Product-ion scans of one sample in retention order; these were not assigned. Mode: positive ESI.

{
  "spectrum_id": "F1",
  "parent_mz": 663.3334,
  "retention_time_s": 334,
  "moz": [101.074, 135.118, 144.118, 167.106, 177.116, 183.089, 211.120, 249.112, 347.248, 352.268, 369.220, 376.171, 437.221, 438.210, 445.160, 475.216, 475.251, 483.280, 625.409, 629.330, 661.388, 663.332],
  "height": [77, 79, 77, 122, 72, 74, 74, 122, 77, 77, 74, 74, 119, 130, 74, 122, 79, 72, 79, 79, 74, 999]
}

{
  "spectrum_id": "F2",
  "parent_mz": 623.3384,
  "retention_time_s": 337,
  "moz": [117.115, 139.084, 164.041, 189.115, 191.100, 209.107, 227.128, 229.095, 232.125, 236.102, 259.087, 316.159, 351.189, 363.290, 437.222, 472.242, 475.189, 620.342, 621.320, 621.362, 621.408, 623.342],
  "height": [160, 230, 145, 150, 145, 145, 260, 215, 170, 195, 150, 165, 170, 160, 235, 150, 205, 190, 325, 265, 150, 999]
}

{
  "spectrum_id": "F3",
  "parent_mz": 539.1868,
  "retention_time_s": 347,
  "moz": [101.094, 107.077, 115.114, 117.092, 131.084, 165.096, 167.103, 173.153, 175.125, 192.767, 202.101, 203.155, 233.174, 289.128, 309.176, 365.288, 387.197, 393.259, 414.748, 524.365, 537.293, 539.189],
  "height": [64, 70, 96, 172, 72, 64, 66, 100, 70, 68, 70, 74, 179, 74, 74, 79, 72, 68, 66, 68, 89, 999]
}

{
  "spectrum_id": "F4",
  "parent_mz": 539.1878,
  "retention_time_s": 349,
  "moz": [93.072, 115.112, 117.092, 138.125, 164.105, 173.146, 175.133, 176.129, 183.099, 191.155, 227.124, 233.171, 281.251, 313.200, 349.068, 396.269, 407.296, 427.288, 465.213, 521.325, 537.265, 539.184],
  "height": [256, 426, 426, 240, 240, 356, 372, 232, 248, 232, 240, 488, 271, 271, 263, 256, 232, 232, 256, 465, 248, 999]
}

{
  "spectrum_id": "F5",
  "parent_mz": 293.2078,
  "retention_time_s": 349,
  "moz": [101.048, 115.964, 172.992, 173.137, 183.065, 183.175, 207.091, 221.120, 225.070, 238.082, 241.161, 257.204, 275.226, 276.208, 290.694, 291.193, 293.207],
  "height": [264, 186, 313, 274, 313, 323, 206, 147, 362, 225, 304, 225, 166, 118, 108, 225, 999]
}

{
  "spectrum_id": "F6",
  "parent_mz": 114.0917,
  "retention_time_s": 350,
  "moz": [114.091],
  "height": [999]
}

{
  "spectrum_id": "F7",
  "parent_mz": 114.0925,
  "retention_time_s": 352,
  "moz": [114.091, 114.143],
  "height": [999, 280]
}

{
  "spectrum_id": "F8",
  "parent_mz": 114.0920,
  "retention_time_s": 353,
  "moz": [83.058, 114.091],
  "height": [149, 999]
}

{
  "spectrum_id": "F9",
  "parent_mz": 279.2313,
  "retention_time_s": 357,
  "moz": [81.072, 82.079, 83.079, 95.089, 109.094, 113.094, 121.103, 123.113, 125.127, 129.078, 138.140, 149.136, 178.109, 191.142, 192.136, 219.206, 223.166, 225.199, 237.122, 237.180, 261.223, 279.233],
  "height": [291, 241, 283, 258, 283, 233, 225, 241, 316, 225, 233, 216, 258, 275, 266, 216, 250, 233, 208, 225, 508, 999]
}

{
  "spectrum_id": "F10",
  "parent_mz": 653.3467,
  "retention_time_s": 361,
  "moz": [115.115, 159.115, 173.153, 191.169, 213.130, 231.201, 238.172, 283.129, 299.249, 303.241, 313.188, 389.167, 391.244, 428.929, 436.239, 437.208, 450.306, 472.380, 495.360, 634.010, 651.631, 653.348],
  "height": [161, 180, 184, 152, 170, 152, 143, 147, 161, 161, 166, 161, 143, 143, 189, 226, 239, 152, 180, 147, 147, 999]
}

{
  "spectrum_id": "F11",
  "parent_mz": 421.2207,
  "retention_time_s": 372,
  "moz": [143.063, 144.965, 157.120, 201.151, 215.182, 238.101, 251.199, 267.153, 284.136, 287.216, 289.214, 322.315, 338.304, 341.233, 341.268, 342.271, 353.137, 373.169, 385.042, 407.333, 419.182, 419.255],
  "height": [220, 203, 262, 212, 195, 195, 186, 212, 220, 203, 186, 195, 169, 466, 999, 390, 245, 203, 262, 178, 186, 169]
}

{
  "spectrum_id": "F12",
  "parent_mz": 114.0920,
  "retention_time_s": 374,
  "moz": [96.080, 114.092],
  "height": [160, 999]
}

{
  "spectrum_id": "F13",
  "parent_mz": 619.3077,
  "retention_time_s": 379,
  "moz": [115.123, 117.092, 171.101, 173.152, 175.134, 181.122, 191.108, 197.193, 233.178, 234.182, 279.118, 289.236, 291.217, 292.248, 309.273, 429.287, 429.328, 460.239, 499.354, 539.349, 617.365, 619.309],
  "height": [36, 69, 40, 67, 79, 42, 43, 36, 51, 67, 36, 79, 40, 38, 38, 38, 44, 46, 88, 37, 48, 999]
}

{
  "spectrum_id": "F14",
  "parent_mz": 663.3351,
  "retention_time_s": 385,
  "moz": [113.138, 123.117, 143.103, 179.107, 184.074, 184.117, 251.144, 253.177, 265.161, 279.125, 282.138, 309.119, 353.184, 382.220, 421.259, 543.387, 544.395, 583.445, 661.370, 661.443, 661.489, 663.335],
  "height": [85, 82, 80, 85, 102, 82, 77, 92, 77, 82, 82, 92, 92, 82, 80, 162, 90, 152, 169, 135, 100, 999]
}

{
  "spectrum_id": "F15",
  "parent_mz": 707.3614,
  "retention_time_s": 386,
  "moz": [125.060, 125.100, 222.119, 249.084, 305.179, 333.224, 353.304, 355.238, 398.267, 408.276, 415.223, 453.260, 536.270, 587.413, 588.413, 605.424, 607.425, 627.460, 657.178, 705.390, 705.431, 707.360],
  "height": [64, 64, 64, 62, 62, 81, 72, 64, 64, 62, 60, 64, 81, 156, 128, 147, 62, 95, 62, 60, 81, 999]
}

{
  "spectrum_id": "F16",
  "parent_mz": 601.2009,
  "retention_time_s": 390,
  "moz": [101.062, 105.071, 108.092, 138.138, 173.153, 177.111, 201.169, 233.078, 241.175, 245.138, 250.032, 250.231, 347.290, 382.104, 411.273, 429.339, 479.137, 479.172, 517.390, 565.455, 583.473, 601.206],
  "height": [108, 108, 112, 108, 160, 130, 116, 227, 149, 112, 116, 116, 112, 164, 175, 116, 112, 171, 112, 116, 123, 999]
}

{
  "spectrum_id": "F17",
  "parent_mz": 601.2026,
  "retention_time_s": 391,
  "moz": [75.041, 99.120, 111.047, 124.084, 143.108, 173.158, 177.111, 219.097, 231.204, 233.075, 269.070, 319.219, 381.094, 382.086, 382.864, 389.250, 393.220, 415.250, 504.721, 565.368, 572.341, 601.205],
  "height": [132, 102, 117, 146, 117, 113, 124, 143, 143, 293, 124, 165, 179, 209, 113, 110, 128, 161, 128, 117, 146, 999]
}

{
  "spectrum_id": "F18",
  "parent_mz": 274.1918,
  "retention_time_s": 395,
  "moz": [89.063, 98.989, 110.107, 112.110, 123.115, 166.104, 171.118, 182.164, 183.174, 184.180, 190.100, 194.111, 200.195, 211.839, 255.109, 255.207, 256.166, 256.202, 259.135, 274.194],
  "height": [53, 50, 39, 33, 39, 34, 31, 42, 42, 44, 33, 45, 25, 34, 40, 39, 23, 78, 22, 999]
}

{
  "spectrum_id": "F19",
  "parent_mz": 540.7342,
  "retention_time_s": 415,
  "moz": [81.031, 99.080, 101.096, 115.075, 115.113, 117.092, 118.095, 135.101, 173.153, 175.133, 176.135, 231.195, 233.175, 234.178, 291.215, 292.217, 307.252, 349.255, 350.259, 371.244, 407.296, 408.304],
  "height": [68, 133, 107, 131, 546, 999, 57, 66, 437, 777, 104, 89, 436, 57, 114, 69, 56, 95, 62, 58, 58, 58]
}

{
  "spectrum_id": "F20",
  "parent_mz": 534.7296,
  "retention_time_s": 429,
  "moz": [99.080, 115.076, 115.113, 117.091, 118.094, 173.153, 174.158, 175.132, 231.160, 231.195, 233.174, 234.173, 255.155, 289.235, 291.215, 292.220, 350.263, 407.300, 435.368, 452.394, 457.349, 458.354],
  "height": [121, 149, 326, 942, 137, 362, 156, 664, 103, 95, 561, 129, 106, 112, 152, 98, 111, 143, 152, 140, 999, 248]
}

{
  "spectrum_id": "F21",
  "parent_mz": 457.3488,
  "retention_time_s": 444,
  "moz": [151.100, 153.079, 163.944, 173.121, 173.150, 224.160, 225.098, 241.042, 247.086, 262.128, 307.103, 309.218, 310.311, 349.761, 361.164, 400.683, 403.190, 423.272, 441.346, 442.308, 455.196, 455.358],
  "height": [969, 941, 676, 705, 587, 735, 793, 793, 999, 852, 764, 764, 999, 735, 412, 705, 500, 735, 558, 617, 470, 646]
}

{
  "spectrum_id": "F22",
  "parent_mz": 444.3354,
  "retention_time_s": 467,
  "moz": [102.100, 108.091, 115.113, 117.074, 117.092, 117.111, 118.093, 173.114, 173.155, 174.157, 175.024, 175.107, 175.136, 175.190, 176.136, 233.176, 251.186, 291.216, 313.273, 386.058, 424.462, 424.725],
  "height": [160, 201, 520, 208, 999, 250, 215, 229, 389, 236, 194, 215, 618, 187, 208, 284, 160, 201, 173, 166, 173, 160]
}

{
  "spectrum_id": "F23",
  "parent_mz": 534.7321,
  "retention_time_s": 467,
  "moz": [81.033, 99.082, 101.097, 115.076, 115.113, 117.092, 118.095, 159.138, 173.156, 174.158, 175.133, 176.135, 186.120, 231.195, 233.176, 234.181, 251.188, 291.220, 309.226, 349.259, 371.240, 408.312],
  "height": [38, 38, 117, 169, 304, 999, 92, 48, 179, 63, 692, 62, 47, 95, 447, 81, 47, 69, 40, 72, 38, 38]
}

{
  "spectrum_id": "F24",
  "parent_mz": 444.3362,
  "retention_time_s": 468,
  "moz": [99.080, 99.100, 101.101, 115.092, 115.112, 116.117, 117.094, 117.119, 118.096, 135.100, 157.122, 173.154, 174.153, 175.135, 176.135, 189.124, 234.185, 249.211, 251.199, 281.838, 291.219, 407.305],
  "height": [206, 147, 147, 217, 527, 147, 912, 233, 147, 185, 168, 413, 174, 999, 190, 152, 320, 147, 168, 147, 179, 201]
}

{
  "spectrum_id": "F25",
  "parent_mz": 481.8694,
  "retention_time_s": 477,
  "moz": [101.097, 115.076, 115.112, 116.120, 117.053, 117.074, 117.091, 173.153, 175.133, 176.134, 185.134, 191.166, 231.196, 233.176, 251.160, 251.186, 271.175, 291.214, 349.260, 367.278, 405.324, 429.294],
  "height": [188, 157, 581, 132, 163, 177, 881, 999, 719, 154, 112, 177, 171, 399, 126, 140, 140, 177, 160, 104, 112, 126]
}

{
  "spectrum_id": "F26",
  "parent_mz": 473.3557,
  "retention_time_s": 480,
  "moz": [101.096, 115.073, 115.113, 116.977, 117.091, 159.135, 173.154, 174.786, 175.133, 177.137, 231.213, 233.144, 233.176, 233.203, 251.054, 291.218, 307.116, 310.139, 349.253, 367.271, 408.304, 465.454],
  "height": [159, 131, 518, 140, 765, 140, 658, 135, 999, 154, 135, 154, 551, 159, 168, 271, 182, 154, 233, 247, 140, 149]
}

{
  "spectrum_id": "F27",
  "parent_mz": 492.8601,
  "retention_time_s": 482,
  "moz": [75.036, 99.087, 115.112, 117.095, 173.154, 174.156, 175.136, 185.137, 186.122, 189.145, 215.158, 233.185, 262.137, 276.211, 301.218, 311.212, 360.270, 372.244, 434.254, 447.292, 459.432, 484.352],
  "height": [424, 620, 515, 530, 984, 999, 394, 560, 515, 439, 439, 530, 469, 575, 363, 363, 363, 500, 500, 651, 394, 454]
}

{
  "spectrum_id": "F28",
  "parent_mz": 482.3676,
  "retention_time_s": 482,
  "moz": [101.090, 115.073, 115.112, 116.114, 117.090, 118.093, 159.135, 173.153, 174.155, 175.130, 176.132, 189.153, 207.033, 231.196, 232.209, 233.174, 251.189, 291.217, 307.253, 349.261, 369.254, 425.310],
  "height": [336, 483, 884, 237, 917, 229, 311, 819, 639, 999, 279, 426, 246, 860, 237, 532, 262, 262, 237, 410, 319, 246]
}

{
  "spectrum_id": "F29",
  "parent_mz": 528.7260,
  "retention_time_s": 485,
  "moz": [87.037, 99.080, 114.878, 115.078, 115.112, 117.089, 119.098, 146.111, 159.135, 173.154, 174.155, 175.131, 176.121, 205.093, 233.180, 234.184, 251.189, 291.211, 308.252, 309.233, 349.254, 407.308],
  "height": [208, 343, 233, 306, 490, 882, 202, 196, 178, 521, 184, 999, 251, 178, 411, 270, 184, 392, 178, 319, 288, 196]
}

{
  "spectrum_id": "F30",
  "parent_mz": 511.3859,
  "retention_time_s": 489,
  "moz": [81.031, 101.097, 115.078, 115.112, 116.115, 117.092, 173.154, 174.158, 175.133, 214.156, 231.197, 232.203, 233.174, 234.180, 249.207, 289.237, 291.217, 292.221, 307.245, 349.256, 371.246, 482.370],
  "height": [119, 83, 103, 679, 113, 999, 676, 146, 836, 76, 231, 79, 387, 76, 83, 107, 253, 71, 82, 140, 65, 67]
}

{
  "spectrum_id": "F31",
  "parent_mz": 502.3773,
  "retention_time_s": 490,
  "moz": [87.042, 99.081, 101.097, 115.076, 115.113, 115.143, 117.093, 118.096, 159.136, 173.154, 174.156, 175.133, 176.138, 177.148, 231.200, 233.176, 233.288, 234.180, 289.226, 291.217, 309.234, 407.300],
  "height": [66, 110, 136, 174, 852, 66, 999, 126, 114, 492, 99, 842, 72, 87, 205, 482, 66, 180, 64, 161, 91, 101]
}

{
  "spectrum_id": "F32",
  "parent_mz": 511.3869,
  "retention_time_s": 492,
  "moz": [81.032, 99.081, 101.097, 115.077, 115.112, 116.117, 117.092, 159.136, 173.154, 174.156, 175.132, 176.139, 214.152, 231.195, 232.194, 233.175, 234.176, 289.238, 291.217, 292.225, 347.282, 349.254],
  "height": [118, 90, 102, 128, 958, 95, 830, 75, 999, 169, 713, 103, 185, 141, 81, 455, 88, 113, 149, 85, 139, 121]
}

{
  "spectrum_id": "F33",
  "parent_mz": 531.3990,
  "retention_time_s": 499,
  "moz": [87.044, 99.080, 101.096, 115.083, 115.112, 117.092, 118.095, 131.111, 157.126, 173.128, 173.155, 175.132, 231.201, 232.164, 233.175, 235.185, 291.218, 292.218, 349.257, 350.260, 423.186, 423.255],
  "height": [84, 73, 82, 70, 498, 999, 194, 87, 110, 107, 504, 611, 90, 73, 340, 70, 220, 87, 76, 113, 90, 76]
}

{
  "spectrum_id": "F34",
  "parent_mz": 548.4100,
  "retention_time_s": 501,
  "moz": [101.097, 115.076, 115.112, 116.116, 117.092, 118.096, 135.099, 159.138, 173.123, 173.153, 174.156, 175.132, 176.138, 185.135, 231.196, 233.174, 234.177, 272.195, 289.240, 291.213, 349.256, 407.301],
  "height": [176, 161, 606, 116, 938, 193, 71, 70, 139, 468, 88, 999, 88, 93, 129, 647, 181, 93, 85, 173, 110, 78]
}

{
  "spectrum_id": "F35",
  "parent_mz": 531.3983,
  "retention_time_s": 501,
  "moz": [87.047, 99.082, 101.098, 115.078, 115.112, 116.116, 117.091, 118.094, 119.095, 173.152, 174.158, 175.134, 176.136, 232.195, 233.177, 233.943, 234.168, 291.218, 292.223, 309.227, 407.289, 408.300],
  "height": [67, 123, 67, 88, 576, 65, 999, 172, 90, 580, 118, 593, 94, 61, 409, 65, 90, 233, 82, 123, 74, 112]
}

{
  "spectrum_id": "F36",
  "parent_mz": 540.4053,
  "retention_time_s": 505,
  "moz": [100.079, 115.075, 115.112, 116.102, 117.091, 118.097, 157.124, 159.142, 173.154, 174.160, 175.132, 191.130, 231.165, 231.198, 233.130, 233.172, 243.220, 292.217, 309.251, 330.238, 387.275, 483.363],
  "height": [160, 149, 436, 193, 414, 155, 155, 237, 999, 276, 276, 149, 188, 353, 254, 370, 193, 342, 221, 171, 155, 177]
}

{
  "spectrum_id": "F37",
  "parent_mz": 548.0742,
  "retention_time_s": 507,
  "moz": [97.104, 99.084, 101.093, 115.077, 115.115, 116.115, 117.091, 131.049, 135.102, 146.106, 173.153, 174.159, 175.133, 176.135, 233.174, 234.176, 291.215, 307.252, 309.221, 349.262, 407.301, 465.335],
  "height": [47, 71, 71, 109, 221, 69, 999, 42, 89, 65, 330, 44, 607, 74, 397, 79, 125, 50, 45, 71, 81, 60]
}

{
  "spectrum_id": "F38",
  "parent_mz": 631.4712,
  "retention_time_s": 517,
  "moz": [99.075, 101.097, 115.080, 115.112, 117.091, 118.092, 137.101, 157.125, 173.155, 175.132, 175.156, 203.152, 233.175, 234.173, 251.182, 269.717, 291.215, 291.246, 349.261, 365.281, 367.272, 523.380],
  "height": [114, 130, 121, 526, 992, 109, 97, 121, 753, 976, 88, 100, 999, 192, 176, 86, 123, 100, 241, 100, 88, 93]
}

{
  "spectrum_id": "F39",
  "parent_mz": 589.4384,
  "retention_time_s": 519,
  "moz": [101.096, 115.078, 115.113, 117.092, 118.091, 173.116, 173.155, 175.134, 176.136, 231.128, 231.243, 233.174, 291.214, 305.099, 309.098, 349.206, 349.259, 425.298, 574.051, 574.375, 574.691, 575.056],
  "height": [146, 172, 521, 999, 150, 225, 813, 491, 389, 190, 150, 884, 243, 141, 141, 146, 252, 146, 150, 225, 150, 217]
}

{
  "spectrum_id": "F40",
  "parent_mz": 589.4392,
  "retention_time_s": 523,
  "moz": [115.075, 115.112, 117.092, 133.084, 157.118, 173.118, 173.154, 174.156, 175.133, 176.140, 191.166, 204.107, 231.192, 233.175, 234.175, 291.213, 292.221, 349.258, 367.274, 407.302, 466.346, 575.031],
  "height": [122, 689, 975, 117, 106, 156, 721, 188, 999, 140, 148, 130, 138, 363, 138, 217, 148, 302, 199, 119, 106, 220]
}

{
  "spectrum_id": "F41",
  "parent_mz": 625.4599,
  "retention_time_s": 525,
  "moz": [99.084, 101.097, 115.074, 115.113, 117.090, 118.117, 133.074, 135.104, 158.119, 173.154, 175.134, 231.158, 233.174, 234.178, 291.215, 307.253, 349.256, 367.263, 407.299, 408.295, 483.407, 618.411],
  "height": [176, 159, 393, 631, 999, 134, 142, 142, 196, 882, 953, 201, 514, 196, 489, 155, 289, 163, 238, 150, 163, 142]
}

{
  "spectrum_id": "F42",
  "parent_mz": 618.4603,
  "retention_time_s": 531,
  "moz": [99.081, 101.093, 115.078, 115.112, 117.091, 135.106, 157.117, 173.123, 173.154, 174.158, 175.134, 231.137, 231.161, 231.197, 233.175, 291.214, 349.263, 367.266, 405.324, 407.300, 426.321, 465.344],
  "height": [107, 168, 113, 999, 679, 116, 93, 105, 969, 245, 880, 101, 89, 272, 715, 314, 156, 99, 91, 235, 150, 93]
}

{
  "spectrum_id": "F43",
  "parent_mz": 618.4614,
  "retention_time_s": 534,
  "moz": [97.104, 101.098, 101.118, 115.075, 115.112, 116.114, 117.091, 173.114, 173.155, 174.158, 175.133, 176.139, 203.164, 231.195, 233.175, 249.178, 291.217, 349.251, 389.260, 407.296, 465.350, 523.375],
  "height": [125, 174, 111, 216, 762, 205, 999, 111, 905, 198, 661, 205, 111, 237, 428, 111, 271, 195, 115, 188, 181, 136]
}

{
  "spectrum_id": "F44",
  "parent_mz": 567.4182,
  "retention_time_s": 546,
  "moz": [87.041, 97.100, 99.102, 101.097, 115.074, 115.112, 117.091, 118.095, 157.119, 173.154, 174.157, 175.133, 176.140, 215.167, 233.176, 251.223, 289.230, 291.214, 349.252, 368.233, 407.299, 410.763],
  "height": [116, 108, 112, 108, 198, 202, 999, 116, 121, 237, 233, 792, 103, 138, 452, 125, 129, 344, 112, 129, 108, 151]
}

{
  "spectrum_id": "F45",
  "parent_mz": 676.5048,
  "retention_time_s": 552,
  "moz": [99.086, 101.098, 115.068, 115.112, 116.117, 117.092, 157.107, 159.135, 173.153, 174.157, 175.132, 177.145, 191.170, 231.193, 232.192, 233.176, 234.180, 310.213, 331.245, 365.258, 407.298, 483.353],
  "height": [155, 141, 133, 765, 150, 999, 128, 380, 734, 199, 482, 155, 155, 270, 225, 508, 172, 128, 146, 141, 292, 128]
}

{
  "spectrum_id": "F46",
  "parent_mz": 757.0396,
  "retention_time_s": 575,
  "moz": [115.114, 117.093, 135.106, 173.150, 175.129, 231.200, 232.198, 272.205, 289.224, 368.260, 427.280, 431.286, 717.499, 729.502, 745.537, 746.032, 748.433, 754.052, 754.104, 754.560, 755.040, 757.029],
  "height": [131, 127, 69, 102, 73, 164, 93, 89, 82, 80, 64, 69, 80, 64, 80, 64, 67, 142, 82, 180, 122, 999]
}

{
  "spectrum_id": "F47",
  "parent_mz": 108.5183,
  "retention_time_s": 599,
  "moz": [74.936, 79.999, 87.003, 88.004, 89.010, 90.948, 92.965, 97.011, 98.012, 98.960, 99.006, 101.013, 106.018],
  "height": [337, 194, 143, 377, 171, 205, 205, 160, 999, 148, 166, 217, 154]
}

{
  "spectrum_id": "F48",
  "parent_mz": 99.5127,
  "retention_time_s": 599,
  "moz": [79.018, 82.013, 88.005, 88.022, 97.008, 97.027, 97.953, 98.008],
  "height": [330, 252, 999, 330, 553, 271, 310, 359]
}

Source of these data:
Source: Homo sapiens
Instrument: maXis
Study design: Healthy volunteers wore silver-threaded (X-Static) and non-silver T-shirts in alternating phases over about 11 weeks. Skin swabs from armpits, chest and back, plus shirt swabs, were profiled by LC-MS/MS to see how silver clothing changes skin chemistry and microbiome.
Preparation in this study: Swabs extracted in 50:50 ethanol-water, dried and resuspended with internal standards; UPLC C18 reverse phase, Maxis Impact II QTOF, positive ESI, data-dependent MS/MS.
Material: skin swab, chest
Method: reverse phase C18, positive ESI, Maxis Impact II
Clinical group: healthy
Time: Week 10
Dataset: Lululemon clothes study
Accession: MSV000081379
